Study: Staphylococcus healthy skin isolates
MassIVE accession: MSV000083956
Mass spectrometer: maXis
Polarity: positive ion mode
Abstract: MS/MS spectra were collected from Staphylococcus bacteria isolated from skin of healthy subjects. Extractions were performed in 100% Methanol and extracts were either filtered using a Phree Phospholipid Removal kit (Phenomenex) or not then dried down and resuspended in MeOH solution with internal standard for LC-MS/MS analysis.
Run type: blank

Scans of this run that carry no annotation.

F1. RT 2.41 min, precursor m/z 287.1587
m/z | intensidade [%]
103.080 | 14
116.073 | 100
120.082 | 28
127.081 | 13
136.081 | 14
157.112 | 21
169.045 | 15
169.108 | 19
171.111 | 20
172.102 | 12
190.127 | 14
214.131 | 30
217.139 | 12
257.111 | 13

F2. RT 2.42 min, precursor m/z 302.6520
m/z | intensidade [%]
86.101 | 6
102.059 | 23
116.071 | 100
136.085 | 8
169.061 | 6
169.133 | 18
170.136 | 6
197.128 | 9
227.102 | 13
233.129 | 13
248.098 | 8
261.125 | 15
262.129 | 5
297.148 | 5

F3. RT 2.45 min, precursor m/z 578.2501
m/z | intensidade [%]
175.090 | 42
203.093 | 16
217.137 | 9
245.081 | 18
247.130 | 17
286.170 | 10
292.133 | 17
332.120 | 38
376.179 | 36
447.169 | 12
560.234 | 12
575.260 | 13
575.290 | 20
578.247 | 100

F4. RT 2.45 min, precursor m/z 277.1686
m/z | intensidade [%]
84.038 | 18
101.072 | 30
130.054 | 48
147.074 | 25
149.021 | 17
167.143 | 17
169.134 | 29
176.082 | 13
183.149 | 64
211.147 | 56
215.123 | 13
227.097 | 36
244.126 | 100
264.193 | 13

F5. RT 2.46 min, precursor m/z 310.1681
m/z | intensidade [%]
104.054 | 100
105.053 | 5
106.052 | 6
129.103 | 9
147.114 | 12
201.110 | 5
217.133 | 11
226.153 | 6
229.102 | 4
244.165 | 53
245.137 | 8
245.168 | 8
300.172 | 5
310.167 | 13

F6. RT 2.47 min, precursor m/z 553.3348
m/z | intensidade [%]
136.069 | 4
169.138 | 3
183.152 | 8
197.109 | 2
211.145 | 11
215.138 | 2
227.111 | 3
244.128 | 32
245.111 | 100
246.118 | 8
262.119 | 3
283.145 | 2
311.135 | 3
553.333 | 58

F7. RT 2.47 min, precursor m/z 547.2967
m/z | intensidade [%]
170.065 | 41
205.097 | 41
241.086 | 40
261.121 | 89
262.107 | 41
269.153 | 41
287.136 | 44
463.266 | 56
464.256 | 48
493.246 | 41
529.292 | 100
530.296 | 70
545.318 | 44
547.303 | 64

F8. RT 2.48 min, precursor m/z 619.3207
m/z | intensidade [%]
226.137 | 12
229.102 | 19
230.104 | 14
244.129 | 39
244.168 | 43
245.081 | 13
251.128 | 12
329.188 | 13
331.957 | 17
341.180 | 76
344.182 | 12
391.191 | 14
455.982 | 16
619.324 | 100

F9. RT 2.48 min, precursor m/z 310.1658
m/z | intensidade [%]
104.054 | 100
105.059 | 5
106.049 | 5
129.106 | 4
147.081 | 4
147.113 | 4
181.100 | 5
201.110 | 5
217.136 | 6
226.155 | 5
229.105 | 4
244.165 | 29
245.169 | 10
310.164 | 7

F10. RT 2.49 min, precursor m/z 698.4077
m/z | intensidade [%]
129.103 | 12
183.156 | 34
211.144 | 26
217.118 | 31
312.196 | 58
313.193 | 26
318.163 | 44
383.222 | 17
482.301 | 31
483.306 | 10
510.285 | 14
528.292 | 27
529.289 | 18
698.410 | 100

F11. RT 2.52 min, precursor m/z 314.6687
m/z | intensidade [%]
86.098 | 21
97.033 | 17
101.066 | 20
112.085 | 23
155.124 | 18
169.138 | 62
170.043 | 16
185.114 | 17
197.128 | 60
201.118 | 100
214.112 | 35
243.129 | 25
249.126 | 25
284.125 | 86

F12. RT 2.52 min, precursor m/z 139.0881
m/z | intensidade [%]
97.066 | 12
110.051 | 11
121.078 | 40
139.088 | 100

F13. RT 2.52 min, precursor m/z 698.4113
m/z | intensidade [%]
171.115 | 34
183.145 | 88
211.145 | 70
227.032 | 28
312.193 | 100
357.183 | 31
368.190 | 28
428.214 | 29
459.243 | 31
482.294 | 36
528.302 | 39
529.317 | 44
695.323 | 31
698.414 | 68

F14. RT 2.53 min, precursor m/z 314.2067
m/z | intensidade [%]
86.099 | 16
98.094 | 11
112.107 | 13
132.102 | 15
169.139 | 12
197.127 | 21
198.121 | 12
201.123 | 62
215.112 | 11
221.043 | 12
284.119 | 27
285.078 | 13
296.196 | 16
314.202 | 100

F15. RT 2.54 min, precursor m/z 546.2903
m/z | intensidade [%]
171.111 | 13
227.100 | 13
229.155 | 14
233.128 | 100
261.124 | 48
262.125 | 9
268.165 | 9
279.133 | 24
376.154 | 24
376.191 | 96
377.187 | 17
431.232 | 21
511.250 | 9
546.291 | 58

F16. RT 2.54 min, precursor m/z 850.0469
m/z | intensidade [%]
197.048 | 6
217.115 | 7
230.113 | 7
245.952 | 7
313.111 | 8
391.933 | 9
543.970 | 9
568.990 | 7
571.196 | 6
675.981 | 17
724.298 | 7
808.000 | 100
809.014 | 23
850.042 | 40

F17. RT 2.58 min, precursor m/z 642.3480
m/z | intensidade [%]
198.124 | 20
226.117 | 68
227.122 | 9
245.112 | 11
355.165 | 22
357.177 | 19
375.157 | 9
375.184 | 13
455.209 | 14
472.185 | 11
472.243 | 98
473.245 | 20
525.281 | 9
642.347 | 100

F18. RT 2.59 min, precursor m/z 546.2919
m/z | intensidade [%]
183.148 | 10
189.072 | 9
194.129 | 10
230.114 | 9
235.074 | 10
246.147 | 10
266.146 | 9
268.143 | 10
286.180 | 100
287.192 | 10
315.174 | 12
320.148 | 10
370.945 | 9
425.222 | 12

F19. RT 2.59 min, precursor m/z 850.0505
m/z | intensidade [%]
227.935 | 6
230.115 | 8
245.929 | 12
313.933 | 6
328.965 | 6
431.953 | 11
563.993 | 7
675.950 | 9
675.986 | 12
807.877 | 6
807.996 | 100
808.991 | 28
809.982 | 14
850.048 | 40

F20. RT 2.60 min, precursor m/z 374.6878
m/z | intensidade [%]
129.097 | 10
167.083 | 29
168.068 | 9
185.095 | 11
215.084 | 18
217.132 | 12
226.158 | 8
233.095 | 16
243.075 | 21
244.088 | 7
244.165 | 100
245.129 | 11
261.093 | 11
261.159 | 7

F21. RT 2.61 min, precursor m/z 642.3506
m/z | intensidade [%]
165.103 | 21
173.127 | 21
211.150 | 22
217.113 | 22
226.122 | 22
230.115 | 34
355.155 | 25
375.174 | 22
385.164 | 24
396.103 | 23
409.258 | 20
472.233 | 35
640.363 | 52
642.346 | 100

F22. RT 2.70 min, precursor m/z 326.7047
m/z | intensidade [%]
166.094 | 12
169.131 | 30
185.168 | 42
186.171 | 10
211.125 | 15
213.160 | 35
214.165 | 11
227.106 | 9
229.160 | 15
244.129 | 100
245.128 | 33
292.209 | 8
309.098 | 9
310.192 | 24

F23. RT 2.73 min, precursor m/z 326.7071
m/z | intensidade [%]
116.075 | 23
147.078 | 17
169.135 | 26
177.029 | 15
183.142 | 16
197.129 | 28
213.158 | 79
214.154 | 20
227.103 | 15
244.088 | 15
244.130 | 100
262.032 | 16
308.197 | 16
318.180 | 13

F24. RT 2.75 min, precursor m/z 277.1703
m/z | intensidade [%]
86.098 | 100
87.059 | 33
94.070 | 16
132.096 | 42
167.082 | 39
183.151 | 49
195.074 | 30
211.144 | 31
212.105 | 64
213.109 | 20
229.151 | 94
239.143 | 19
254.170 | 17
277.172 | 16

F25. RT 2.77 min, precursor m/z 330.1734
m/z | intensidade [%]
102.056 | 29
116.074 | 28
120.083 | 11
143.119 | 21
148.061 | 31
171.114 | 45
172.119 | 10
217.095 | 15
217.134 | 48
227.104 | 20
245.116 | 100
246.120 | 21
268.166 | 37
269.165 | 10

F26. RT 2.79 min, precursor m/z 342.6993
m/z | intensidade [%]
86.097 | 8
133.061 | 24
185.160 | 6
213.086 | 51
213.155 | 18
214.087 | 7
215.138 | 37
216.141 | 7
230.112 | 100
231.111 | 13
243.134 | 64
244.140 | 13
328.205 | 6
340.187 | 6

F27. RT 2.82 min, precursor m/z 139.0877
m/z | intensidade [%]
121.055 | 11
139.090 | 100

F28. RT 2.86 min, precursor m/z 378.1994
m/z | intensidade [%]
86.097 | 25
132.098 | 12
166.090 | 9
167.083 | 23
173.130 | 16
183.148 | 12
201.126 | 16
203.069 | 26
211.141 | 9
212.104 | 86
229.155 | 100
244.127 | 29
314.212 | 14
316.155 | 14

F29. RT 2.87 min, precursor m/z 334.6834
m/z | intensidade [%]
141.106 | 7
156.107 | 8
167.083 | 17
168.078 | 5
184.108 | 8
195.079 | 7
201.125 | 100
202.128 | 6
212.103 | 45
213.102 | 9
229.119 | 30
229.156 | 49
264.138 | 4
309.142 | 7

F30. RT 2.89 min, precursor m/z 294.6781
m/z | intensidade [%]
86.098 | 25
116.043 | 19
116.074 | 100
118.079 | 13
122.067 | 41
183.150 | 35
195.104 | 26
202.106 | 27
221.126 | 19
232.185 | 19
235.133 | 30
235.159 | 61
251.158 | 16
263.128 | 37
